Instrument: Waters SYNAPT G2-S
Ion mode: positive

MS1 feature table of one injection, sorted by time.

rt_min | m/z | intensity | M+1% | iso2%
28.27 | 692.581 | 9.1e2 | - | -
28.29 | 469.324 | 6.9e2 | - | -
28.29 | 533.523 | 5.9e2 | - | -
28.29 | 301.283 | 1.3e3 | - | -
28.29 | 695.536 | 1.2e3 | - | -
28.29 | 501.467 | 1.0e3 | - | -
28.30 | 535.545 | 6.5e2 | - | -
28.34 | 505.503 | 6.0e2 | - | -
28.37 | 612.174 | 1.0e3 | - | -
28.37 | 519.511 | 8.0e2 | - | -
28.37 | 600.428 | 7.9e2 | - | -
28.37 | 71.086 | 7.0e2 | - | -
28.37 | 663.455 | 6.3e2 | - | -
28.37 | 772.270 | 6.0e2 | - | -
28.38 | 515.519 | 6.7e2 | - | -
28.39 | 682.597 | 1.0e3 | - | -
28.39 | 480.484 | 8.3e2 | 30 | -
28.39 | 527.478 | 8.0e2 | - | -
28.39 | 493.503 | 7.4e2 | 51 | -
28.39 | 788.669 | 6.8e2 | - | -
28.39 | 713.508 | 6.2e2 | - | -
28.41 | 801.670 | 1.1e3 | - | -
28.41 | 507.553 | 7.9e2 | - | -
28.42 | 279.093 | 7.3e2 | - | -
28.43 | 487.484 | 6.1e2 | - | -
28.43 | 515.537 | 6.4e2 | - | -
28.43 | 682.590 | 6.3e2 | - | -
28.43 | 674.556 | 6.1e2 | - | -
28.44 | 305.303 | 7.7e2 | - | -
28.44 | 630.615 | 6.5e2 | - | -
28.46 | 464.355 | 6.9e2 | - | -
28.46 | 604.605 | 6.2e2 | - | -
28.48 | 802.684 | 7.9e2 | - | -
28.48 | 506.499 | 7.0e2 | - | -
28.49 | 527.481 | 8.8e2 | 48 | -
28.49 | 164.042 | 6.2e2 | - | -
28.49 | 227.202 | 9.3e2 | - | -
28.49 | 466.505 | 8.3e2 | - | -
28.49 | 442.301 | 8.3e2 | - | -
28.49 | 686.186 | 7.6e2 | - | -
28.49 | 535.545 | 6.3e2 | - | -
28.50 | 787.670 | 1.0e3 | - | -
28.50 | 361.362 | 8.8e2 | - | -
28.50 | 413.265 | 7.8e2 | - | -
28.50 | 521.564 | 6.2e2 | - | -
28.56 | 710.598 | 7.3e2 | - | -
28.56 | 464.359 | 7.0e2 | - | -
28.56 | 507.552 | 7.0e2 | - | -
28.58 | 682.598 | 8.7e2 | - | -
28.58 | 519.512 | 7.2e2 | - | -
28.60 | 712.515 | 1.2e3 | 45 | -
28.61 | 656.572 | 9.0e2 | - | -
28.62 | 686.207 | 1.1e3 | - | -
28.62 | 710.606 | 1.0e3 | - | -
28.62 | 703.560 | 7.4e2 | - | -
28.64 | 816.713 | 8.7e2 | - | -
28.65 | 813.691 | 9.4e2 | - | -
28.66 | 787.676 | 6.2e2 | - | -
28.67 | 692.582 | 7.1e2 | - | -
28.67 | 507.512 | 7.0e2 | - | -
28.68 | 682.587 | 7.3e2 | - | -
28.68 | 305.302 | 8.2e2 | - | -
28.70 | 198.940 | 7.4e2 | - | -
28.70 | 696.539 | 6.6e2 | - | -
28.70 | 367.335 | 9.7e2 | 31 | -
28.70 | 464.356 | 7.1e2 | - | -
28.71 | 787.661 | 8.6e2 | - | -
28.71 | 741.590 | 7.0e2 | - | -
28.71 | 481.818 | 6.7e2 | - | -
28.71 | 457.273 | 8.4e2 | - | -
28.72 | 695.529 | 1.1e3 | - | -
28.72 | 334.338 | 7.6e2 | - | -
28.72 | 361.366 | 9.7e2 | - | -
28.72 | 480.520 | 8.3e2 | - | -
28.72 | 531.509 | 8.2e2 | - | -
28.72 | 663.451 | 6.4e2 | - | -
28.72 | 487.482 | 6.0e2 | - | -
28.74 | 413.264 | 9.5e2 | - | -
28.74 | 832.246 | 9.0e2 | - | -
28.74 | 816.688 | 7.9e2 | - | -
28.74 | 507.510 | 6.8e2 | - | -
28.74 | 469.327 | 6.3e2 | - | -
28.74 | 817.703 | 6.0e2 | - | -
28.74 | 524.572 | 5.9e2 | - | -
28.76 | 814.683 | 8.9e2 | - | -
28.76 | 343.295 | 7.3e2 | - | -
28.77 | 692.576 | 8.4e2 | - | -
28.77 | 703.553 | 7.1e2 | - | -
28.77 | 171.139 | 7.0e2 | - | -
28.78 | 611.362 | 1.2e3 | - | -
28.78 | 833.241 | 7.9e2 | - | -
28.78 | 515.477 | 7.5e2 | - | -
28.78 | 685.547 | 7.3e2 | 65 | 63
28.87 | 507.550 | 1.0e3 | - | -
28.87 | 533.526 | 7.7e2 | - | -
28.88 | 493.533 | 1.0e3 | - | -
28.88 | 711.610 | 7.4e2 | - | -
28.88 | 661.531 | 7.2e2 | - | -
28.89 | 685.544 | 6.3e2 | - | -
28.90 | 682.594 | 7.1e2 | - | -
